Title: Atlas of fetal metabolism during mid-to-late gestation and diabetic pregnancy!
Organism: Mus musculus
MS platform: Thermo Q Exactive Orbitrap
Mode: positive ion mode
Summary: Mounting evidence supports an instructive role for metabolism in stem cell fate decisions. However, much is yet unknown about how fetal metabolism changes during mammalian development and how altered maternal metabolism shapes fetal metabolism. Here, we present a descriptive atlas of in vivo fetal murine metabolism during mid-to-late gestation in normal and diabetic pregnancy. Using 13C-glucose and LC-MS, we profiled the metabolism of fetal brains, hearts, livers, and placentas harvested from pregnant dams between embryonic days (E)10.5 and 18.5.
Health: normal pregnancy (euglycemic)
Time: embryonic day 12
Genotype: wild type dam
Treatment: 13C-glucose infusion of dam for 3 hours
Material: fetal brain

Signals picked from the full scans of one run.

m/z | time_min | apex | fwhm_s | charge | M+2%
313.122 | 9.23 | 2.4e4 | 16 | - | -
706.509 | 9.23 | 2.1e4 | 38 | - | -
286.028 | 9.23 | 2.1e4 | 16 | - | -
276.046 | 9.23 | 2.0e4 | 13 | - | -
198.943 | 9.23 | 1.9e4 | 22 | - | -
219.005 | 9.23 | 1.9e4 | 13 | - | -
218.124 | 9.23 | 1.4e4 | 16 | - | -
301.015 | 9.23 | 1.2e4 | 16 | - | -
478.833 | 9.23 | 1.2e4 | 16 | - | -
142.948 | 9.28 | 6.3e4 | 32 | - | -
273.036 | 9.28 | 6.2e4 | 19 | - | -
500.021 | 9.28 | 5.2e4 | 22 | 1 | -
188.031 | 9.28 | 4.2e4 | 19 | - | -
192.987 | 9.28 | 3.4e4 | 13 | - | -
174.015 | 9.28 | 3.0e4 | 13 | - | -
408.105 | 9.28 | 2.9e4 | 16 | - | -
261.119 | 9.28 | 2.7e4 | 50 | - | -
347.166 | 9.28 | 2.6e4 | 19 | - | -
308.072 | 9.28 | 2.2e4 | 16 | - | -
321.057 | 9.28 | 1.9e4 | 25 | - | -
330.072 | 9.28 | 1.7e4 | 41 | - | -
357.932 | 9.28 | 1.6e4 | 16 | - | -
346.123 | 9.28 | 1.5e4 | 13 | - | -
206.102 | 9.28 | 1.2e4 | 134 | - | -
323.010 | 9.28 | 9.7e3 | 16 | - | -
231.010 | 9.34 | 1.0e5 | 19 | - | -
303.046 | 9.34 | 3.7e4 | 25 | - | -
338.013 | 9.34 | 2.8e4 | 16 | - | -
190.107 | 9.39 | 2.1e5 | 392 | - | -
589.042 | 9.39 | 9.5e4 | 13 | 1 | -
186.015 | 9.39 | 9.3e4 | 16 | - | -
333.058 | 9.39 | 9.1e4 | 22 | - | -
316.031 | 9.39 | 5.6e4 | 19 | - | -
665.036 | 9.39 | 4.2e4 | 13 | - | -
595.062 | 9.39 | 3.3e4 | 13 | - | -
198.027 | 9.39 | 3.1e4 | 16 | - | -
591.048 | 9.39 | 3.0e4 | 13 | - | -
428.077 | 9.39 | 3.0e4 | 16 | - | -
592.052 | 9.39 | 2.6e4 | 13 | - | -
246.984 | 9.39 | 2.5e4 | 16 | - | -
567.059 | 9.39 | 2.4e4 | 16 | - | -
205.118 | 9.39 | 1.6e4 | 19 | - | -
270.180 | 9.39 | 1.1e4 | 45 | - | -
586.093 | 9.44 | 2.1e5 | 19 | - | -
590.106 | 9.44 | 2.0e5 | 19 | 1 | 15
587.096 | 9.44 | 1.9e5 | 19 | 1 | -
337.170 | 9.44 | 1.4e5 | 19 | 1 | 21
226.055 | 9.44 | 1.4e5 | 22 | 1 | -
212.107 | 9.44 | 1.1e5 | 31 | - | -
309.164 | 9.44 | 9.0e4 | 22 | 1 | -
589.103 | 9.44 | 9.0e4 | 19 | - | -
212.072 | 9.44 | 7.2e4 | 28 | - | -
212.114 | 9.44 | 6.9e4 | 91 | - | -
427.093 | 9.44 | 6.6e4 | 16 | - | -
343.190 | 9.44 | 5.0e4 | 16 | - | -
295.149 | 9.44 | 3.5e4 | 22 | - | -
408.017 | 9.44 | 2.0e4 | 16 | - | -
426.989 | 9.44 | 1.4e4 | 28 | - | -
264.158 | 9.44 | 1.1e4 | 19 | - | -
200.128 | 9.44 | 9.6e3 | 22 | - | -
212.117 | 9.49 | 7.0e4 | 25 | - | -
212.077 | 9.49 | 6.2e4 | 47 | - | -
212.176 | 9.49 | 5.9e4 | 55 | - | -
366.095 | 9.49 | 5.2e4 | 19 | - | -
160.096 | 9.49 | 3.8e4 | 335 | - | -
725.923 | 9.49 | 3.8e4 | 35 | 1 | -
315.184 | 9.49 | 3.0e4 | 19 | - | -
649.019 | 9.49 | 2.2e4 | 25 | - | -
340.180 | 9.49 | 1.6e4 | 12 | - | -
410.024 | 9.49 | 1.5e4 | 19 | - | -
684.252 | 9.49 | 1.3e4 | 12 | - | -
262.143 | 9.49 | 1.1e4 | 25 | - | -
284.195 | 9.49 | 9.4e3 | 29 | - | -
256.164 | 9.54 | 1.3e5 | 586 | 1 | -
152.047 | 9.54 | 1.1e5 | 337 | - | -
400.242 | 9.54 | 9.8e4 | 383 | - | -
318.176 | 9.54 | 6.3e4 | 19 | - | -
205.154 | 9.54 | 5.8e4 | 22 | - | -
605.977 | 9.54 | 3.7e4 | 28 | - | -
327.595 | 9.54 | 3.2e4 | 13 | - | -
828.254 | 9.54 | 3.2e4 | 58 | - | -
538.081 | 9.54 | 3.2e4 | 16 | - | -
260.052 | 9.54 | 2.7e4 | 19 | - | -
291.117 | 9.54 | 2.4e4 | 13 | - | -
212.341 | 9.54 | 1.8e4 | 132 | - | -
911.999 | 9.54 | 1.6e4 | 16 | - | -
332.184 | 9.54 | 1.6e4 | 334 | - | -
182.023 | 9.54 | 1.4e4 | 22 | - | -
421.198 | 9.54 | 1.3e4 | 16 | - | -
180.101 | 9.54 | 1.3e4 | 165 | - | -
188.091 | 9.54 | 1.1e4 | 44 | - | -
189.122 | 9.54 | 1.0e4 | 28 | - | -
179.057 | 9.60 | 2.3e5 | 16 | - | -
139.017 | 9.60 | 2.2e5 | 35 | - | -
212.060 | 9.60 | 2.0e5 | 172 | - | -
513.017 | 9.60 | 2.0e5 | 22 | 1 | 8
546.997 | 9.60 | 1.7e5 | 25 | 1 | 16
212.105 | 9.60 | 1.5e5 | 120 | - | -
621.442 | 9.60 | 1.3e5 | 29 | - | -
710.075 | 9.60 | 1.3e5 | 48 | - | -
627.946 | 9.60 | 1.3e5 | 32 | 1 | 20
364.063 | 9.60 | 1.3e5 | 19 | 1 | -
621.191 | 9.60 | 1.2e5 | 25 | 2 | -
574.006 | 9.60 | 1.1e5 | 19 | 1 | -
621.567 | 9.60 | 1.1e5 | 39 | - | -
709.789 | 9.60 | 9.9e4 | 32 | 1 | -
135.048 | 9.60 | 8.6e4 | 16 | - | -
710.218 | 9.60 | 8.4e4 | 38 | - | -
348.069 | 9.60 | 7.3e4 | 25 | - | -
180.044 | 9.60 | 7.0e4 | 35 | - | -
710.361 | 9.60 | 7.0e4 | 32 | - | -
136.051 | 9.60 | 6.8e4 | 16 | - | -
180.060 | 9.60 | 6.3e4 | 19 | - | -
576.013 | 9.60 | 6.2e4 | 19 | 1 | -
159.039 | 9.60 | 5.5e4 | 16 | - | -
97.991 | 9.60 | 5.4e4 | 35 | - | -
383.216 | 9.60 | 5.3e4 | 234 | 1 | -
709.645 | 9.60 | 4.4e4 | 39 | 1 | -
532.978 | 9.60 | 4.2e4 | 19 | 1 | -
589.007 | 9.60 | 3.7e4 | 22 | - | -
828.420 | 9.60 | 2.9e4 | 55 | - | -
545.946 | 9.60 | 2.7e4 | 22 | - | -
425.044 | 9.60 | 2.7e4 | 25 | - | -
567.967 | 9.60 | 2.5e4 | 29 | - | -
244.117 | 9.60 | 2.2e4 | 99 | - | -
427.051 | 9.60 | 1.6e4 | 25 | - | -
136.056 | 9.60 | 1.6e4 | 19 | - | -
97.028 | 9.60 | 1.6e4 | 13 | - | -
281.116 | 9.60 | 1.5e4 | 19 | - | -
126.999 | 9.60 | 1.3e4 | 13 | - | -
187.096 | 9.60 | 1.2e4 | 38 | - | -
166.046 | 9.60 | 1.2e4 | 13 | - | -
200.164 | 9.60 | 1.1e4 | 42 | - | -
202.143 | 9.60 | 9.6e3 | 39 | - | -
214.056 | 9.60 | 9.4e3 | 22 | - | -
709.932 | 9.65 | 1.4e5 | 32 | 1 | -
621.316 | 9.65 | 1.2e5 | 39 | 2 | -
212.057 | 9.65 | 1.0e5 | 62 | - | -
136.061 | 9.65 | 1.0e5 | 65 | - | -
586.973 | 9.65 | 6.9e4 | 29 | - | -
212.009 | 9.65 | 5.8e4 | 19 | - | -
319.112 | 9.65 | 5.5e4 | 16 | - | -
252.143 | 9.65 | 5.4e4 | 622 | - | -
621.065 | 9.65 | 4.6e4 | 16 | - | -
257.148 | 9.65 | 4.0e4 | 281 | - | -
280.113 | 9.65 | 3.8e4 | 19 | - | -
710.504 | 9.65 | 3.7e4 | 55 | - | -
508.124 | 9.65 | 3.1e4 | 22 | - | -
534.985 | 9.65 | 2.5e4 | 22 | - | -
590.986 | 9.65 | 2.2e4 | 19 | - | -
439.209 | 9.65 | 1.6e4 | 25 | - | -
157.028 | 9.65 | 1.5e4 | 39 | - | -
186.112 | 9.65 | 1.3e4 | 47 | - | -
227.022 | 9.65 | 1.3e4 | 16 | - | -
189.148 | 9.65 | 1.0e4 | 164 | - | -
354.283 | 9.65 | 1.0e4 | 25 | - | -
290.071 | 9.65 | 1.0e4 | 35 | - | -
422.182 | 9.65 | 9.6e3 | 19 | - | -
200.183 | 9.65 | 8.7e3 | 48 | - | -
261.036 | 9.70 | 1.7e5 | 19 | 1 | 18
242.641 | 9.70 | 1.5e5 | 19 | 2 | -
225.015 | 9.70 | 7.4e4 | 19 | - | -
212.081 | 9.70 | 7.2e4 | 98 | - | -
284.082 | 9.70 | 6.8e4 | 19 | - | -
281.072 | 9.70 | 5.1e4 | 19 | - | -
768.029 | 9.70 | 3.2e4 | 16 | - | -
199.032 | 9.70 | 2.9e4 | 29 | - | -
231.035 | 9.70 | 2.3e4 | 16 | - | -
214.970 | 9.70 | 2.3e4 | 57 | - | -
719.087 | 9.70 | 2.2e4 | 32 | - | -
145.097 | 9.70 | 1.9e4 | 51 | - | -
228.025 | 9.70 | 1.6e4 | 16 | - | -
772.039 | 9.70 | 1.5e4 | 13 | - | -
249.046 | 9.70 | 1.3e4 | 13 | - | -
127.039 | 9.70 | 1.2e4 | 13 | - | -
117.066 | 9.70 | 1.1e4 | 518 | - | -
245.032 | 9.70 | 9.9e3 | 13 | - | -
277.102 | 9.76 | 1.5e5 | 16 | 1 | -
551.950 | 9.76 | 7.6e4 | 35 | 1 | 17
744.079 | 9.76 | 6.6e4 | 23 | 1 | -
290.144 | 9.76 | 5.0e4 | 19 | - | -
283.018 | 9.76 | 4.5e4 | 23 | - | -
221.148 | 9.76 | 3.0e4 | 32 | - | -
226.018 | 9.76 | 2.2e4 | 16 | - | -
372.543 | 9.76 | 2.2e4 | 16 | - | -
828.587 | 9.76 | 2.2e4 | 55 | - | -
750.066 | 9.76 | 2.2e4 | 29 | - | -
394.089 | 9.76 | 1.9e4 | 13 | - | -
567.928 | 9.76 | 1.7e4 | 26 | - | -
258.662 | 9.76 | 1.7e4 | 39 | - | -
195.064 | 9.76 | 1.2e4 | 110 | - | -
828.755 | 9.76 | 1.2e4 | 29 | - | -
150.076 | 9.76 | 1.1e4 | 22 | - | -
212.111 | 9.81 | 4.3e4 | 32 | - | -
649.927 | 9.81 | 2.8e4 | 35 | - | -
164.091 | 9.81 | 1.0e4 | 35 | - | -
276.154 | 9.86 | 2.1e5 | 26 | 1 | -
131.118 | 9.86 | 1.7e5 | 26 | 1 | 22
529.985 | 9.86 | 8.2e4 | 13 | - | -
247.093 | 9.86 | 1.3e4 | 42 | - | -
